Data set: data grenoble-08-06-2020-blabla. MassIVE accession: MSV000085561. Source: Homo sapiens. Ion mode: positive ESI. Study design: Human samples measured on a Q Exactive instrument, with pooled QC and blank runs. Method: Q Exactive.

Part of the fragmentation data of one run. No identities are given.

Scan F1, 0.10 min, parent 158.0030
{"mz": [55.935,70.943,72.938,78.998,84.045,90.948,97.008,106.992,111.969,112.076,112.112,125.003,125.961,128.951,129.979,135.945,146.961,153.956], "ab": [16,5,5,11,3,3,42,27,8,4,4,100,3,8,6,5,10,6]}

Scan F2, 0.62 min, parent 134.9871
{"mz": [55.935,71.930,72.938,78.998,79.055,89.941,90.948,93.070,97.008,105.935,106.992,107.050,107.086,107.951,108.959,123.946,125.003,125.961], "ab": [33,4,15,10,6,5,12,4,100,3,5,4,3,6,4,2,24,11]}

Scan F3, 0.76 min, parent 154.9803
{"mz": [67.055,109.057,109.102,137.069,138.053], "ab": [8,6,6,13,100]}

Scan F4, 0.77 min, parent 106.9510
{"mz": [53.032,70.980,88.991], "ab": [4,48,100]}

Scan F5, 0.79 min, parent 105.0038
{"mz": [68.983,73.887,86.993,105.004], "ab": [33,2,63,100]}

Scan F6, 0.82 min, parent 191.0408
{"mz": [62.983,84.081,122.925,173.030,191.040], "ab": [3,1,2,14,100]}

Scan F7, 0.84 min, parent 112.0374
{"mz": [56.050,68.050,69.058,70.066,79.078,84.045,84.081,112.040], "ab": [29,40,19,25,19,52,34,100]}

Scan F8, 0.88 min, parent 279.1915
{"mz": [60.082,98.919,103.039,132.004,162.112,178.008,261.046], "ab": [6,10,8,2,100,2,3]}

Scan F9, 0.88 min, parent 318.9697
{"mz": [80.948,82.946,138.906,203.052], "ab": [84,2,22,100]}

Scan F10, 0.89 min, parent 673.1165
{"mz": [62.983,132.003,138.052,146.019,175.045,199.990,203.076,204.024,247.066,255.032,269.048,279.056,315.079,323.020,337.062,359.044,381.025,673.115], "ab": [6,6,2,3,3,13,4,8,2,6,4,5,32,4,51,2,34,100]}

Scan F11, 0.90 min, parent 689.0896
{"mz": [182.042,204.024,219.998,257.075,263.040,295.030,315.080,316.083,331.054,337.061,353.035,375.018,396.997,689.087], "ab": [2,1,1,2,2,1,41,3,5,4,33,1,15,100]}

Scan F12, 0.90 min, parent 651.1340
{"mz": [62.983,132.003,138.052,146.019,182.042,199.990,204.024,255.032,257.048,257.074,269.048,287.058,301.038,315.080,359.043,651.133], "ab": [6,4,2,2,4,5,5,4,4,2,19,5,5,85,52,100]}

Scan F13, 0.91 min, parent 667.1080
{"mz": [205.971,285.021,303.031,315.079,331.053,353.033,375.014,667.105], "ab": [2,2,2,22,6,2,51,100]}

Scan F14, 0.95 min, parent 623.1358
{"mz": [56.966,72.960,125.108,142.018,164.023,199.076,200.023,201.055,217.086,225.055,231.065,243.065,261.076,269.044,287.055,305.065,331.047,623.135], "ab": [16,2,3,3,4,6,2,2,3,15,3,20,6,9,35,18,42,100]}

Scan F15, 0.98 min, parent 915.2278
{"mz": [56.966,125.107,164.023,199.075,201.054,217.085,225.055,243.065,261.076,269.044,287.055,305.065,331.049,349.057,623.135], "ab": [11,3,3,5,2,3,14,16,5,7,30,17,100,3,99]}

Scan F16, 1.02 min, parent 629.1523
{"mz": [132.003,138.053,146.019,175.045,178.008,203.077,204.024,217.056,221.087,233.051,247.067,279.056,315.080,337.062,629.152], "ab": [9,3,3,3,3,6,12,2,3,3,4,8,13,100,58]}

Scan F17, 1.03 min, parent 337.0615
{"mz": [62.983,132.003,138.052,146.019,160.035,164.030,175.046,178.008,203.077,204.024,217.056,221.052,221.087,233.051,247.066,261.046,279.056,337.062], "ab": [2,11,3,5,1,2,4,3,6,13,3,1,3,2,2,2,10,100]}

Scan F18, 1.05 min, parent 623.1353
{"mz": [56.966,72.961,125.107,142.017,144.034,164.023,199.076,201.055,217.086,225.055,231.065,243.065,261.076,269.044,287.055,305.066,331.046,623.135], "ab": [16,3,2,2,2,4,6,2,4,15,3,20,7,10,36,17,39,100]}

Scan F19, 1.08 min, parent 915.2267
{"mz": [56.966,125.107,142.017,164.023,199.075,217.086,225.054,231.064,243.065,261.075,269.044,287.055,305.066,331.047,349.055,623.135], "ab": [9,3,2,2,5,3,12,2,16,4,8,31,17,81,3,100]}

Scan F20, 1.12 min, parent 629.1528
{"mz": [132.003,138.052,146.019,175.045,178.008,203.076,204.024,217.056,233.051,247.067,279.056,315.079,337.062,629.151], "ab": [8,3,4,4,3,6,12,3,3,2,9,15,100,59]}

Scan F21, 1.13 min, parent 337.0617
{"mz": [62.982,132.003,138.053,146.019,160.034,164.029,175.045,178.009,203.077,204.024,217.056,221.087,233.051,247.067,261.045,265.064,279.056,337.062], "ab": [3,10,4,5,2,2,4,4,7,14,2,3,3,2,2,1,10,100]}

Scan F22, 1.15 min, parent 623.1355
{"mz": [56.966,125.108,142.018,144.033,164.023,199.076,200.023,201.055,217.086,225.055,231.065,243.065,261.075,269.044,287.055,305.065,331.045,623.135], "ab": [17,3,3,3,3,5,2,3,4,15,3,20,6,9,38,18,33,100]}

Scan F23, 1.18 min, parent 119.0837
{"mz": [55.055,56.058,72.082,73.085], "ab": [4,13,29,100]}

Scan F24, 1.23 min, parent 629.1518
{"mz": [132.003,132.066,138.052,146.019,160.060,175.045,178.008,203.076,204.024,217.055,221.087,233.051,247.066,279.056,293.097,315.080,337.061,629.152], "ab": [8,3,2,3,4,3,2,4,12,2,2,2,3,9,4,15,100,59]}

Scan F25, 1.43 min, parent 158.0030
{"mz": [55.019,70.066,78.998,84.045,97.008,106.992,112.076,112.112,125.003], "ab": [3,3,10,5,43,27,5,3,100]}

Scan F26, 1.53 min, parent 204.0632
{"mz": [60.045,60.082,85.029,144.102,145.049,204.063], "ab": [7,17,100,4,13,7]}

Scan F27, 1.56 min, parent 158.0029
{"mz": [78.998,97.008,106.992,112.076,125.003,135.068], "ab": [10,42,24,3,100,2]}

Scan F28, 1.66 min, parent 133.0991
{"mz": [69.071,70.074,86.097,87.100], "ab": [3,12,22,100]}

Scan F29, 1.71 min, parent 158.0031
{"mz": [55.935,69.071,78.998,84.045,86.097,97.008,106.992,111.968,112.076,112.112,125.003,128.951,146.961], "ab": [4,3,10,3,3,42,23,3,5,15,100,2,3]}

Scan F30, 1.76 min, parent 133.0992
{"mz": [69.071,70.074,86.097,87.100], "ab": [3,11,26,100]}

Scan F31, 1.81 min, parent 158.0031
{"mz": [55.935,78.998,84.045,97.008,106.992,111.969,112.076,112.112,125.003,128.951,146.961], "ab": [4,11,2,40,26,3,3,6,100,2,3]}

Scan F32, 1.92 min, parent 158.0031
{"mz": [55.935,56.050,70.066,78.998,84.045,86.097,97.008,102.055,106.992,111.969,112.076,112.112,125.003,128.951,129.979,146.961], "ab": [6,4,3,11,4,3,45,3,26,3,5,12,100,3,2,3]}

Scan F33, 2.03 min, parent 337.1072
{"mz": [97.008,105.013,121.008,123.023,139.018,141.998,147.023,163.018,165.034,165.070,191.049,207.042,233.060,311.035], "ab": [6,3,3,47,3,2,11,3,60,4,25,3,100,3]}

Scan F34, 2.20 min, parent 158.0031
{"mz": [55.935,70.943,72.938,78.998,84.045,97.008,106.992,111.969,112.076,112.112,125.003,128.951,129.979,146.962,153.956,158.003], "ab": [7,3,2,10,3,44,26,4,4,7,100,3,2,4,3,2]}

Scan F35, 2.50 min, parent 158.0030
{"mz": [55.935,70.066,70.943,78.998,84.045,97.008,106.992,111.969,112.076,112.112,125.003,128.951,129.979,135.945,146.961,153.956], "ab": [8,2,2,10,4,42,25,5,5,5,100,4,3,2,4,3]}

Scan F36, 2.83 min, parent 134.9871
{"mz": [55.935,60.987,72.938,78.998,79.055,90.948,93.070,97.008,106.993,107.049,107.086,108.959,125.003,125.961], "ab": [14,3,8,12,5,6,4,100,4,7,3,2,25,5]}

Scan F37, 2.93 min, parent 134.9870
{"mz": [55.935,60.987,72.938,78.998,79.055,90.948,93.070,97.008,106.992,107.050,107.086,108.959,125.003,125.961], "ab": [15,3,8,12,5,6,4,100,6,6,4,3,27,6]}

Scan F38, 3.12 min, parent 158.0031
{"mz": [55.935,70.066,70.943,72.938,78.998,84.045,97.008,106.992,111.969,112.076,112.112,125.003,128.951,129.979,130.065,135.945,146.961,153.956], "ab": [8,3,2,3,9,3,35,25,6,5,4,100,5,3,2,2,7,3]}

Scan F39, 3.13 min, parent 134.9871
{"mz": [55.935,60.987,72.938,78.998,79.055,90.948,93.070,97.008,106.992,107.050,107.086,107.951,108.959,125.003,125.961], "ab": [15,2,8,13,4,6,4,100,5,7,3,3,2,25,5]}

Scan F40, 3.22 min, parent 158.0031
{"mz": [53.039,55.935,70.066,70.943,72.938,78.998,84.045,97.008,106.992,111.969,112.076,112.113,125.003,128.951,129.979,135.945,146.961,153.956], "ab": [3,11,3,4,3,11,5,41,26,5,8,5,100,6,3,3,7,4]}

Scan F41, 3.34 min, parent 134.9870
{"mz": [55.935,72.938,78.998,79.055,89.941,90.948,93.070,97.008,106.992,107.049,107.086,107.951,108.959,123.946,125.003,125.961], "ab": [16,8,10,3,2,7,2,100,6,6,3,3,2,2,29,6]}

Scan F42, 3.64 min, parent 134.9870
{"mz": [55.935,60.987,71.930,72.938,78.998,79.055,90.948,93.070,97.008,106.992,107.050,107.086,107.951,108.959,125.003,125.961], "ab": [15,2,2,7,12,3,6,4,100,5,4,2,2,3,27,6]}

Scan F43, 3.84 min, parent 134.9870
{"mz": [55.935,60.987,72.938,78.998,79.055,90.948,97.008,106.992,107.049,107.086,107.951,125.003,125.961], "ab": [18,2,8,11,4,6,100,6,6,2,2,25,6]}

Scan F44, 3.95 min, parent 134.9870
{"mz": [55.935,60.987,72.938,78.998,79.055,89.940,90.948,93.070,97.008,106.992,107.049,107.086,107.951,108.958,125.003,125.961], "ab": [17,3,8,12,3,3,8,2,100,5,6,2,3,2,27,6]}

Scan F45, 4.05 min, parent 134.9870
{"mz": [55.935,60.987,71.930,72.938,78.998,79.055,90.948,93.070,97.008,106.992,107.049,107.086,107.951,108.959,125.003,125.961], "ab": [20,3,4,9,13,4,8,3,100,6,5,2,4,3,27,7]}

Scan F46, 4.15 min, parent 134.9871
{"mz": [55.935,60.987,72.938,78.998,79.055,89.940,90.948,93.070,97.008,106.992,107.049,107.086,107.951,108.959,125.003,125.961], "ab": [19,2,9,12,3,2,7,2,100,6,5,3,3,2,26,9]}

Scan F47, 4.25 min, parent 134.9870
{"mz": [55.935,60.987,72.938,78.998,79.055,89.940,90.948,93.070,97.008,106.992,107.050,107.086,107.951,108.959,125.003,125.961], "ab": [19,2,10,12,4,2,6,4,100,5,6,2,3,3,25,5]}

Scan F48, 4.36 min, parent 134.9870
{"mz": [55.935,60.987,72.938,78.998,79.055,89.940,90.948,93.070,97.008,106.992,107.050,107.086,107.951,108.959,125.003,125.961], "ab": [22,3,9,13,4,3,7,3,100,6,5,3,3,3,28,6]}

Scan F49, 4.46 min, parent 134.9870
{"mz": [55.935,60.987,71.930,72.938,78.998,79.055,89.940,90.948,93.070,97.008,106.992,107.050,107.951,108.959,125.003,125.961], "ab": [18,3,2,9,11,5,2,7,3,100,6,4,2,2,27,7]}

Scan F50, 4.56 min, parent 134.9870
{"mz": [55.935,60.987,72.938,78.998,79.055,89.940,90.948,93.070,97.008,106.992,107.050,107.086,107.951,108.959,125.003,125.961], "ab": [18,3,8,12,4,2,5,3,100,5,5,3,3,3,25,6]}

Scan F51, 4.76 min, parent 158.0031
{"mz": [55.935,78.998,97.008,106.992,112.112,125.003,148.018], "ab": [4,13,43,26,8,100,2]}

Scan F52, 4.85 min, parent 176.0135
{"mz": [55.935,78.998,97.008,106.992,125.003,128.951,130.065,146.961,148.018,158.003,166.029,171.026,176.013], "ab": [2,7,30,30,100,3,3,3,5,18,4,2,17]}

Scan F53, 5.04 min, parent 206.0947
{"mz": [118.066,119.069,133.084,144.078,145.084,146.060,147.064,160.095,171.063,188.071,189.074], "ab": [6,15,6,2,13,16,57,8,5,3,100]}

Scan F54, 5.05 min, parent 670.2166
{"mz": [70.066,118.065,132.081,144.080,146.060,159.091,188.071,205.097,409.186,466.130], "ab": [4,5,2,7,37,4,100,81,16,6]}

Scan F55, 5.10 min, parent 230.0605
{"mz": [55.055,78.998,97.008,106.992,125.003,126.091,130.008,133.044,148.018,151.055,161.039,171.023,179.049,185.128,189.034,207.044,212.050,225.055], "ab": [15,6,34,10,23,7,6,4,12,5,36,8,62,5,100,68,5,17]}

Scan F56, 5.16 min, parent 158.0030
{"mz": [55.935,78.998,95.086,97.008,106.992,112.076,112.112,120.024,125.003,130.065,148.018,158.003], "ab": [3,12,2,41,26,2,5,2,100,3,6,2]}

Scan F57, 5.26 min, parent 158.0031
{"mz": [55.935,78.998,97.008,106.992,112.112,120.024,125.003,130.008,148.018], "ab": [2,11,42,27,3,2,100,3,8]}

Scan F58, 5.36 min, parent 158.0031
{"mz": [55.935,78.998,97.008,106.992,112.112,120.024,125.003,130.008,148.018], "ab": [2,11,44,26,4,3,100,3,9]}

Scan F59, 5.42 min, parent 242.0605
{"mz": [58.066,78.998,93.037,97.008,128.071,133.007,147.060,148.019,151.018,157.044,159.023,173.039,175.054,177.034,191.049,193.065,214.065,216.081], "ab": [9,18,8,57,10,4,4,4,6,10,19,28,19,24,100,25,7,16]}

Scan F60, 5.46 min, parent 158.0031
{"mz": [78.998,86.097,97.008,106.992,112.076,112.113,120.024,125.003,130.008,148.018], "ab": [11,4,42,26,2,4,3,100,4,10]}

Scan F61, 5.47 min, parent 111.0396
{"mz": [55.055,56.966,68.050,77.013,79.000,82.053,83.050,83.061,87.005,88.005,89.003,93.070,96.010,97.010,98.008,99.014,100.012,106.015], "ab": [3,4,7,4,4,4,2,12,35,100,3,3,5,78,3,9,3,5]}

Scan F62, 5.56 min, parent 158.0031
{"mz": [78.998,97.008,106.992,112.076,112.112,120.024,125.003,130.008,130.065,148.018], "ab": [11,44,26,3,5,4,100,4,3,11]}

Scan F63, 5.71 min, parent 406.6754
{"mz": [138.055,184.091,185.097,189.074,192.063,207.050,222.019,223.025,225.102,236.247,253.135,253.993,320.047,333.145,345.146,368.046,388.053,406.677], "ab": [13,4,5,8,58,4,100,5,4,5,6,45,6,13,5,12,35,14]}

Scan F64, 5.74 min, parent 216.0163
{"mz": [69.088,72.045,137.018,138.056,151.018,153.079,165.012,166.020,198.112,198.149,216.016], "ab": [1,1,1,3,1,1,18,39,1,2,100]}

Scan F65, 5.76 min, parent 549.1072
{"mz": [94.065,122.060,185.052,198.060,269.079,289.066,289.100,292.089,302.072,304.089,306.104,316.089,317.094,320.084,334.100,335.106,366.072,549.107], "ab": [2,6,10,5,2,2,2,6,7,85,4,18,2,29,4,3,2,100]}

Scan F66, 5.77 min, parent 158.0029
{"mz": [55.935,78.998,97.008,106.992,112.076,112.112,120.024,125.003,130.008,148.018], "ab": [2,11,41,25,3,4,3,100,4,11]}

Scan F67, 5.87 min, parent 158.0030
{"mz": [55.935,78.998,97.008,106.992,112.112,120.024,125.003,130.008,148.018], "ab": [2,12,42,26,4,4,100,5,12]}

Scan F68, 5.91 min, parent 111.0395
{"mz": [55.055,56.966,68.050,68.901,69.071,79.000,82.053,83.061,87.005,88.005,89.002,96.010,97.010,98.008,99.014,100.012,106.015], "ab": [4,3,7,2,5,4,4,10,31,100,3,3,74,2,5,4,9]}

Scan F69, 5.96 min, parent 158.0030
{"mz": [78.998,97.008,106.992,112.076,112.112,120.024,125.003,130.008,130.065,148.018], "ab": [10,42,25,3,4,4,100,4,2,11]}

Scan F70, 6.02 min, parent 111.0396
{"mz": [55.055,56.966,68.050,77.013,79.000,79.018,82.053,83.061,87.005,88.005,94.029,96.010,97.010,98.008,99.014,100.012,106.015], "ab": [3,3,11,3,4,3,4,11,33,100,2,3,92,4,7,3,8]}

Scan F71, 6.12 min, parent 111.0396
{"mz": [55.055,56.050,56.966,68.050,77.014,79.000,82.053,83.061,87.005,88.005,89.002,96.010,97.010,98.008,99.014,100.012,106.015], "ab": [4,2,4,9,4,3,6,13,22,100,3,4,81,2,7,6,6]}

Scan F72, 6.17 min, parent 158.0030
{"mz": [55.935,78.998,97.008,106.992,112.076,112.112,120.024,125.003,130.008,130.065,148.018], "ab": [2,10,41,26,2,4,4,100,5,2,12]}

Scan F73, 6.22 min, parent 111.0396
{"mz": [55.055,56.966,68.050,77.014,77.999,79.000,82.053,83.050,83.061,87.005,88.005,89.002,96.010,97.010,98.008,99.014,100.012,106.015], "ab": [3,3,8,3,4,3,4,3,12,23,100,3,4,83,2,7,4,5]}

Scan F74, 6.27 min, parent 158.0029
{"mz": [55.935,78.998,97.008,106.992,112.076,112.112,120.024,125.003,130.008,130.065,148.019,158.003], "ab": [2,13,46,25,2,4,4,100,4,2,12,2]}
